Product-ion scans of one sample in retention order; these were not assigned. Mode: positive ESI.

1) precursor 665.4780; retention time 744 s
[128.085,73]
[228.936,67]
[285.103,60]
[321.243,50]
[325.718,46]
[353.240,76]
[381.154,100]
[469.741,65]
[507.359,56]
[520.366,80]

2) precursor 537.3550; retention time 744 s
[124.075,91]
[172.105,100]
[184.899,100]
[283.266,70]
[284.345,68]
[377.260,52]
[471.240,78]
[496.355,75]
[497.309,50]
[511.303,87]

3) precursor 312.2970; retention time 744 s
[74.061,1]
[102.093,2]
[116.100,2]
[116.108,4]
[135.118,3]
[158.159,2]
[256.265,100]
[257.265,8]
[294.146,2]
[295.088,2]

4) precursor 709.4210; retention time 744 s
[227.076,100]
[352.130,59]
[354.149,70]
[452.125,77]
[452.276,89]
[631.394,73]
[652.379,85]
[652.397,61]
[673.375,73]
[692.520,71]

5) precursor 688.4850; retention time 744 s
[171.100,8]
[227.127,53]
[397.221,100]
[398.222,7]
[415.231,52]
[416.252,7]
[483.368,55]
[484.386,8]
[653.462,54]
[654.478,27]

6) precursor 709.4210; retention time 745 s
[252.196,4]
[286.119,1]
[359.242,2]
[507.274,3]
[577.400,2]
[603.078,2]
[653.009,3]
[664.967,4]
[669.433,2]
[709.431,100]

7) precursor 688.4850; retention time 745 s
[227.129,48]
[227.144,34]
[397.226,100]
[398.231,25]
[415.236,48]
[483.372,95]
[484.380,22]
[653.459,32]
[653.478,51]
[688.489,21]

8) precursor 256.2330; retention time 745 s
[88.076,20]
[88.081,43]
[97.102,10]
[102.083,13]
[102.094,100]
[114.091,9]
[116.104,27]
[116.118,12]
[130.124,16]
[144.139,11]

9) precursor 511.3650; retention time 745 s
[149.138,2]
[265.114,3]
[310.143,2]
[334.164,2]
[465.323,2]
[471.237,100]
[471.318,2]
[493.387,13]
[493.404,3]
[494.386,9]

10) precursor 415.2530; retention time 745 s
[121.064,44]
[142.944,39]
[178.098,39]
[288.257,36]
[315.231,51]
[315.252,44]
[316.231,100]
[375.185,41]
[375.275,86]
[375.316,46]

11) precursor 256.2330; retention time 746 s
[57.068,15]
[71.051,22]
[74.062,23]
[88.075,72]
[88.079,27]
[102.093,100]
[116.107,27]
[116.114,15]
[130.121,13]
[200.203,16]

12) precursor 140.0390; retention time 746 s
[68.012,7]
[80.974,41]
[82.059,5]
[98.057,6]
[98.989,12]
[99.958,6]
[100.078,100]
[115.052,5]
[122.074,7]

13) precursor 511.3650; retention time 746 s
[256.246,5]
[320.738,10]
[430.280,4]
[471.237,100]
[471.307,5]
[472.236,4]
[475.372,4]
[493.386,26]
[494.385,9]
[511.372,16]

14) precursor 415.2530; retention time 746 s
[101.062,62]
[136.089,47]
[201.074,78]
[219.127,100]
[249.153,47]
[316.242,61]
[340.303,73]
[375.269,64]
[379.119,52]
[397.215,77]

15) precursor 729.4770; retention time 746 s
[175.132,2]
[295.117,2]
[329.932,1]
[411.307,1]
[430.683,2]
[453.132,2]
[655.423,2]
[682.516,2]
[701.520,1]
[729.486,100]

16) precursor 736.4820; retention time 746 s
[335.212,1]
[348.337,1]
[458.329,3]
[479.336,1]
[483.969,1]
[605.197,2]
[623.326,2]
[707.488,2]
[718.451,1]
[736.490,100]

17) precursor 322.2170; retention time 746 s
[95.090,29]
[135.052,22]
[135.123,22]
[170.100,22]
[171.104,26]
[224.143,28]
[249.126,42]
[252.175,23]
[309.157,34]
[322.215,100]

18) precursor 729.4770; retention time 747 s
[173.157,1]
[184.083,2]
[245.109,1]
[359.157,2]
[384.334,1]
[424.282,1]
[583.445,1]
[639.397,1]
[713.180,2]
[729.485,100]

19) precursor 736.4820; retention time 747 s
[117.095,100]
[281.167,58]
[362.269,66]
[415.294,73]
[455.136,45]
[459.822,84]
[544.420,43]
[590.337,55]
[595.399,54]
[712.005,73]

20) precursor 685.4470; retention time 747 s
[90.976,33]
[264.254,49]
[325.034,43]
[518.199,48]
[525.591,100]
[543.258,37]
[559.907,36]
[612.921,32]
[621.303,35]
[669.477,42]

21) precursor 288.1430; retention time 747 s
[131.077,7]
[173.135,7]
[177.173,15]
[248.138,7]
[257.121,7]
[259.136,100]
[260.140,12]
[273.142,17]
[273.160,64]
[274.170,8]

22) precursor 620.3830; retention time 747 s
[211.129,54]
[335.319,70]
[367.095,100]
[383.217,52]
[416.306,50]
[475.369,54]
[479.408,57]
[485.206,52]
[539.464,65]
[603.509,72]

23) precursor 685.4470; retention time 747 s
[191.138,62]
[232.137,100]
[346.810,57]
[366.991,53]
[386.308,53]
[411.211,70]
[478.982,74]
[581.147,53]
[601.207,60]
[644.383,83]

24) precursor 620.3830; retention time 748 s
[100.080,50]
[133.080,44]
[177.022,41]
[304.268,100]
[328.719,65]
[382.221,44]
[432.273,50]
[498.425,44]
[560.520,44]
[580.987,43]

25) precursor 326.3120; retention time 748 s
[88.073,3]
[88.107,2]
[172.176,3]
[200.152,4]
[256.266,100]
[257.272,11]
[268.126,4]
[284.308,3]
[286.100,2]
[297.168,2]

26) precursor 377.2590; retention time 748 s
[133.101,48]
[147.120,46]
[149.042,100]
[163.054,57]
[165.076,45]
[177.076,66]
[205.108,52]
[219.114,52]
[275.189,45]
[331.154,56]

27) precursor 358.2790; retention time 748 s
[65.040,93]
[93.072,53]
[95.088,91]
[137.060,100]
[147.107,53]
[149.138,60]
[187.119,56]
[189.073,56]
[244.212,69]
[261.154,58]

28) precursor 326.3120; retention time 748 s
[71.087,3]
[88.074,3]
[89.083,3]
[95.090,4]
[102.096,3]
[186.192,2]
[256.265,100]
[257.259,3]
[257.271,11]
[276.279,2]

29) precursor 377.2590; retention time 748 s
[135.116,100]
[135.122,48]
[144.101,50]
[144.109,75]
[149.047,68]
[176.119,48]
[177.085,72]
[189.083,60]
[279.113,51]
[361.298,48]

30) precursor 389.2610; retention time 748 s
[149.035,42]
[161.047,37]
[163.057,39]
[175.065,33]
[191.088,31]
[213.166,33]
[273.178,46]
[315.230,36]
[349.251,37]
[389.261,100]

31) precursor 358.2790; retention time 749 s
[80.949,61]
[159.116,100]
[190.162,80]
[205.110,86]
[259.169,73]
[275.138,91]
[319.083,64]
[340.272,86]
[342.230,75]
[358.278,61]

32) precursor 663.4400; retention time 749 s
[136.045,2]
[166.128,3]
[268.102,2]
[353.131,2]
[377.236,2]
[444.346,3]
[472.435,1]
[514.375,1]
[521.388,1]
[663.448,100]

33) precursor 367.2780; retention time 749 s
[93.072,4]
[153.134,5]
[161.141,6]
[178.072,4]
[256.257,10]
[286.224,5]
[317.328,3]
[326.117,4]
[326.342,100]
[327.348,30]

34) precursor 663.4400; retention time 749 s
[174.039,1]
[228.137,2]
[381.387,2]
[445.355,2]
[489.372,2]
[532.531,1]
[546.208,1]
[576.710,2]
[639.372,1]
[663.447,100]

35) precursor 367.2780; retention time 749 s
[107.092,5]
[123.120,4]
[135.120,6]
[179.076,5]
[199.152,5]
[256.259,9]
[317.323,6]
[326.342,100]
[327.339,15]
[327.356,5]

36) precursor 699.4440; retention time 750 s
[217.164,2]
[341.272,3]
[391.245,3]
[432.319,4]
[511.255,2]
[602.457,2]
[664.439,2]
[664.476,2]
[681.462,2]
[699.454,100]

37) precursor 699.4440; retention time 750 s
[227.141,97]
[352.225,80]
[373.166,80]
[392.852,83]
[412.146,80]
[497.318,90]
[653.446,97]
[656.511,87]
[667.141,100]
[682.391,87]

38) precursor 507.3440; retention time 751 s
[96.049,25]
[111.013,25]
[195.098,100]
[251.121,75]
[251.133,61]
[314.272,25]
[327.079,30]
[399.373,42]
[445.364,29]
[497.836,32]

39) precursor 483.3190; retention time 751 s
[112.086,24]
[308.219,24]
[312.840,30]
[329.165,100]
[329.183,46]
[330.175,46]
[330.186,33]
[443.285,28]
[443.355,27]
[452.354,46]

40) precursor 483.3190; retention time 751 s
[189.015,15]
[205.206,15]
[284.152,23]
[325.074,8]
[329.174,29]
[329.192,8]
[423.331,9]
[442.282,9]
[443.197,11]
[483.322,100]

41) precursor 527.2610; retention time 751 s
[133.089,31]
[157.083,27]
[165.126,40]
[219.123,35]
[464.428,70]
[486.302,49]
[487.172,100]
[487.350,28]
[488.367,52]
[499.270,30]

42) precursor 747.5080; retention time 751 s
[113.064,27]
[137.101,28]
[335.161,29]
[349.014,20]
[353.239,27]
[447.314,29]
[650.551,26]
[691.731,100]
[706.302,33]
[711.434,29]

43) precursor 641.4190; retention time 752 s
[217.086,49]
[226.961,100]
[287.249,42]
[397.092,53]
[411.112,46]
[431.701,53]
[460.327,61]
[480.473,42]
[550.342,58]
[562.615,54]

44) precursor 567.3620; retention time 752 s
[138.094,100]
[238.175,67]
[238.186,53]
[277.175,92]
[277.189,65]
[312.222,42]
[313.272,45]
[443.822,33]
[527.275,100]
[550.448,37]

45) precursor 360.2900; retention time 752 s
[149.033,54]
[161.054,38]
[175.057,90]
[203.100,45]
[217.104,100]
[218.048,88]
[255.079,44]
[260.160,41]
[277.155,65]
[328.226,50]

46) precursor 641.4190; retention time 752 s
[117.096,100]
[193.138,21]
[348.949,25]
[353.082,21]
[407.832,27]
[417.336,80]
[455.153,25]
[455.409,26]
[612.897,21]
[629.304,21]

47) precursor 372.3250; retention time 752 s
[65.040,9]
[103.954,11]
[161.044,36]
[182.114,15]
[204.102,8]
[214.994,9]
[230.159,8]
[273.160,11]
[290.202,10]
[372.324,100]

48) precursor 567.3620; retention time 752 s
[138.090,81]
[138.097,33]
[238.181,100]
[277.182,34]
[312.218,23]
[313.268,25]
[313.282,24]
[527.278,92]
[527.297,23]
[550.450,49]

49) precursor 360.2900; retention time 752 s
[161.041,86]
[172.080,47]
[175.061,100]
[189.080,59]
[189.094,56]
[211.066,68]
[245.137,53]
[273.157,51]
[301.128,65]
[344.254,70]

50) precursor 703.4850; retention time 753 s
[250.957,2]
[271.251,1]
[374.229,2]
[417.072,5]
[510.485,5]
[528.486,3]
[563.505,10]
[611.883,1]
[643.474,1]
[703.495,100]

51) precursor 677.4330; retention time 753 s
[174.034,79]
[301.075,70]
[350.213,67]
[433.108,91]
[467.311,100]
[479.247,100]
[481.888,84]
[596.702,72]
[606.429,72]
[632.449,84]

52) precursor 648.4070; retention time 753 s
[346.873,56]
[442.234,56]
[526.861,100]
[529.321,52]
[537.166,46]
[540.116,87]
[583.394,46]
[587.407,72]
[605.440,61]
[636.678,56]

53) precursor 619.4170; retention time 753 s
[89.067,58]
[211.218,51]
[239.162,60]
[333.206,56]
[437.258,47]
[453.308,56]
[545.822,100]
[554.454,53]
[574.365,63]
[593.046,47]

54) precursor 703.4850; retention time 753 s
[117.084,20]
[393.286,23]
[472.167,21]
[510.486,20]
[510.515,28]
[528.512,34]
[533.398,27]
[563.506,100]
[563.525,31]
[691.773,30]

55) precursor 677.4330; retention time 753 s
[207.086,62]
[289.117,42]
[469.361,40]
[507.192,55]
[513.823,58]
[641.431,100]
[641.927,60]
[642.914,42]
[655.931,51]
[656.267,45]

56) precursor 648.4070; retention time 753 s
[233.171,70]
[242.084,79]
[389.308,70]
[393.035,77]
[421.237,83]
[478.003,74]
[537.363,68]
[578.389,74]
[612.413,100]
[638.279,81]

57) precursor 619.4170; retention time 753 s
[59.051,12]
[121.069,14]
[218.138,8]
[333.272,12]
[449.312,27]
[454.201,8]
[525.193,12]
[531.039,15]
[535.403,9]
[619.413,100]

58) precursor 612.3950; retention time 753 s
[171.116,69]
[193.140,100]
[238.180,85]
[264.188,72]
[278.193,64]
[313.290,77]
[399.368,87]
[441.780,74]
[579.214,72]
[595.370,72]

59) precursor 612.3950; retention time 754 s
[228.062,50]
[283.264,52]
[297.014,85]
[343.313,45]
[395.336,61]
[429.329,58]
[457.322,100]
[528.453,45]
[583.395,73]
[595.344,47]

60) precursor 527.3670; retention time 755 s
[117.095,37]
[140.075,81]
[166.131,100]
[222.087,37]
[254.209,51]
[284.292,94]
[305.151,32]
[495.242,49]
[500.282,49]
[517.326,40]

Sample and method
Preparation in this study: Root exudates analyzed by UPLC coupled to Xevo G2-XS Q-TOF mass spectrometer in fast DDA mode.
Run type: pooled QC
Title: CoverCrop RootExudates LCMS/MS DDA
